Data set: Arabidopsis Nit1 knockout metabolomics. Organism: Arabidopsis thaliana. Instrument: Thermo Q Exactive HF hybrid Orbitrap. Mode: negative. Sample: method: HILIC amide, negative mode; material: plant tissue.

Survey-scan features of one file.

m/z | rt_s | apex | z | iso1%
112.014 | 361 | 4.5e5 | - | -
205.044 | 361 | 3.9e5 | - | -
331.571 | 361 | 3.6e5 | - | -
465.065 | 361 | 3.4e5 | - | -
112.016 | 361 | 2.6e5 | - | -
372.043 | 361 | 5.4e5 | - | -
100.932 | 362 | 6.8e5 | - | -
213.078 | 362 | 4.1e5 | - | -
207.050 | 362 | 2.6e5 | - | -
101.507 | 363 | 4.4e5 | - | -
675.106 | 364 | 3.9e5 | 1 | 26
191.019 | 364 | 2.3e6 | - | -
129.018 | 364 | 1.7e6 | - | -
369.083 | 364 | 1.5e6 | 1 | 17
293.070 | 364 | 1.2e6 | - | -
99.008 | 364 | 1.0e6 | - | -
439.161 | 364 | 9.7e5 | 1 | 21
403.052 | 364 | 9.5e5 | 1 | 21
132.867 | 364 | 4.2e5 | - | -
72.992 | 364 | 3.6e5 | - | -
535.146 | 365 | 3.5e5 | - | -
323.089 | 365 | 1.5e6 | 1 | 14
139.998 | 365 | 5.1e5 | - | -
175.024 | 365 | 4.4e5 | - | -
593.152 | 366 | 2.7e5 | 1 | 23
179.038 | 366 | 4.1e5 | - | -
161.008 | 366 | 3.8e5 | - | -
361.115 | 366 | 3.5e5 | - | -
416.122 | 367 | 1.2e6 | 1 | 20
300.073 | 367 | 6.4e5 | 1 | 17
111.008 | 367 | 6.2e5 | - | -
91.002 | 367 | 2.0e6 | 1 | 3
659.124 | 367 | 1.7e6 | 1 | 30
418.085 | 367 | 9.5e5 | 1 | 18
463.049 | 367 | 8.3e5 | 1 | 15
116.927 | 367 | 2.6e5 | - | -
89.023 | 368 | 4.1e5 | - | -
101.023 | 368 | 3.9e5 | - | -
514.157 | 368 | 6.0e5 | 1 | 24
179.055 | 368 | 3.6e5 | - | -
85.028 | 368 | 3.2e5 | - | -
531.147 | 368 | 2.9e5 | - | -
236.005 | 369 | 2.6e6 | 1 | 8
341.124 | 369 | 1.4e6 | 1 | 17
111.008 | 369 | 7.9e5 | 1 | 6
112.987 | 369 | 5.4e5 | - | -
273.026 | 369 | 4.5e5 | 1 | 11
100.003 | 369 | 4.1e5 | - | -
242.015 | 369 | 3.7e5 | - | -
325.078 | 369 | 3.7e5 | 1 | 14
124.983 | 369 | 3.5e5 | - | -
112.984 | 369 | 3.3e5 | - | -
424.051 | 369 | 3.0e5 | 1 | 14
224.005 | 369 | 2.8e5 | - | -
142.998 | 370 | 1.9e6 | 1 | 5
99.008 | 370 | 1.4e6 | 1 | 6
446.116 | 370 | 8.3e5 | 1 | 19
549.086 | 370 | 8.1e5 | 1 | 25
145.013 | 370 | 5.3e5 | - | -
345.109 | 370 | 4.5e5 | 1 | 20
306.077 | 370 | 2.6e5 | - | -
495.076 | 370 | 1.0e6 | 1 | 26
133.050 | 370 | 9.9e5 | - | -
228.993 | 371 | 2.3e6 | - | -
500.157 | 371 | 1.9e6 | 1 | 27
416.122 | 371 | 3.0e5 | - | -
128.034 | 371 | 3.5e6 | - | -
133.050 | 371 | 1.2e6 | - | -
481.174 | 371 | 5.5e5 | - | -
132.867 | 371 | 4.3e5 | - | -
72.992 | 371 | 3.8e5 | - | -
115.002 | 371 | 3.6e5 | - | -
101.023 | 371 | 3.5e5 | - | -
236.056 | 372 | 1.4e6 | - | -
187.861 | 372 | 5.5e5 | - | -
214.880 | 372 | 3.9e5 | - | -
189.857 | 372 | 3.4e5 | - | -
523.148 | 372 | 3.0e5 | - | -
134.864 | 372 | 2.9e5 | - | -
242.052 | 372 | 2.9e5 | - | -
361.115 | 372 | 2.9e5 | - | -
144.922 | 372 | 3.2e5 | - | -
100.932 | 373 | 9.9e5 | - | -
115.920 | 373 | 3.5e5 | - | -
357.120 | 373 | 1.1e6 | - | -
223.025 | 373 | 8.7e5 | - | -
488.127 | 373 | 4.2e5 | - | -
217.035 | 373 | 3.6e6 | 1 | 11
550.161 | 373 | 3.2e6 | 1 | 24
197.392 | 373 | 1.9e6 | - | -
190.790 | 373 | 1.9e6 | - | -
194.791 | 373 | 1.8e6 | - | -
193.310 | 373 | 1.6e6 | - | -
374.077 | 373 | 1.2e6 | - | -
93.971 | 373 | 8.9e5 | - | -
81.952 | 373 | 8.2e5 | - | -
388.083 | 373 | 5.5e5 | - | -
96.519 | 373 | 4.4e5 | - | -
80.964 | 373 | 3.9e5 | - | -
404.087 | 373 | 2.6e5 | - | -
